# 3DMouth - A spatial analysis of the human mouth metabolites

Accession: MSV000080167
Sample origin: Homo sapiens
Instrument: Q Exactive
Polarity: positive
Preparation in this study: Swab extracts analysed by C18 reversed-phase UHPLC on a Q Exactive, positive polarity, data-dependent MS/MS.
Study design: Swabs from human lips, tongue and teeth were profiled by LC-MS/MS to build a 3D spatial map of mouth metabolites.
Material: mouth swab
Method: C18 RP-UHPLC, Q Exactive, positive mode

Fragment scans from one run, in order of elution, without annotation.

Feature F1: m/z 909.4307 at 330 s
++++, > 70 %: m/z 155.0701
++, 10–30 %: m/z 111.0442 173.0807 217.1067
+, ≤ 10 %: m/z 83.0496 127.0753 156.0734 261.1328 389.1799 433.2063 865.4050 909.4308

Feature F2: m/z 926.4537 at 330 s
++++, > 70 %: m/z 155.0701
++, 10–30 %: m/z 111.0443 173.0807 217.1068 865.4047 866.4083
+, ≤ 10 %: m/z 83.0496 156.0734 261.1328 389.1799 433.2063 909.4310

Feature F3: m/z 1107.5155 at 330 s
++++, > 70 %: m/z 1107.5181
+, ≤ 10 %: m/z 155.0704 173.0831

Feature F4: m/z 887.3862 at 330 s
++++, > 70 %: m/z 887.3872
+, ≤ 10 %: m/z 155.0703

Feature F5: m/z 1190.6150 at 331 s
++++, > 70 %: m/z 155.0702
+++, 30–70 %: m/z 173.0808
++, 10–30 %: m/z 89.0602 111.0443 217.1069
+, ≤ 10 %: m/z 83.0497 129.0547 133.0861 137.0595 156.0733 199.0963 261.1333 389.1799 433.2065

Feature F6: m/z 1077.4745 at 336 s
++++, > 70 %: m/z 155.0701
+++, 30–70 %: m/z 217.1069 219.0762 259.1075
++, 10–30 %: m/z 111.0443 149.0709 173.0808 193.0970 365.1701 433.2058
+, ≤ 10 %: m/z 156.0737 241.0968 303.1332 581.2699

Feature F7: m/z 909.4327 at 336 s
++++, > 70 %: m/z 155.0701
++, 10–30 %: m/z 111.0443 173.0807 217.1068 433.2063
+, ≤ 10 %: m/z 83.0497 127.0753 129.0546 156.0735 199.0964 261.1329 389.1794 865.4050

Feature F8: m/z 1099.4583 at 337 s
++++, > 70 %: m/z 1099.4567
++, 10–30 %: m/z 155.0702
+, ≤ 10 %: m/z 83.0502 111.0444 129.0558 173.0808 217.1069 219.0762 389.1878 433.2094 605.2928 759.3499 925.4336 951.4166

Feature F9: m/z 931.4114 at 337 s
++++, > 70 %: m/z 931.4132
++, 10–30 %: m/z 155.0701
+, ≤ 10 %: m/z 111.0442 156.0736 173.0811 217.1073 219.0761 261.1350 389.1842 433.2123 473.2079 499.2240 671.3021 689.3094

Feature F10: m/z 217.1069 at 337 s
++++, > 70 %: m/z 155.0724 173.0834 217.1103
+++, 30–70 %: m/z 111.0457
++, 10–30 %: m/z 83.0506 101.0613 129.0564
+, ≤ 10 %: m/z 89.0612 127.0771 156.0760 174.0868 199.0995

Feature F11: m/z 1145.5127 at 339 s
++++, > 70 %: m/z 155.0701
+++, 30–70 %: m/z 217.1069 219.0762
++, 10–30 %: m/z 111.0443 173.0808 433.2064
+, ≤ 10 %: m/z 83.0497 127.0755 129.0547 156.0734 261.1330 389.1800 435.1748 649.3060

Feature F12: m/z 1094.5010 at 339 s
++++, > 70 %: m/z 155.0701
+++, 30–70 %: m/z 173.0808 217.1068 219.0761 259.1074
++, 10–30 %: m/z 111.0443 149.0709 193.0970 365.1703 433.2055 1077.4718
+, ≤ 10 %: m/z 231.1123 323.1131 1078.4801
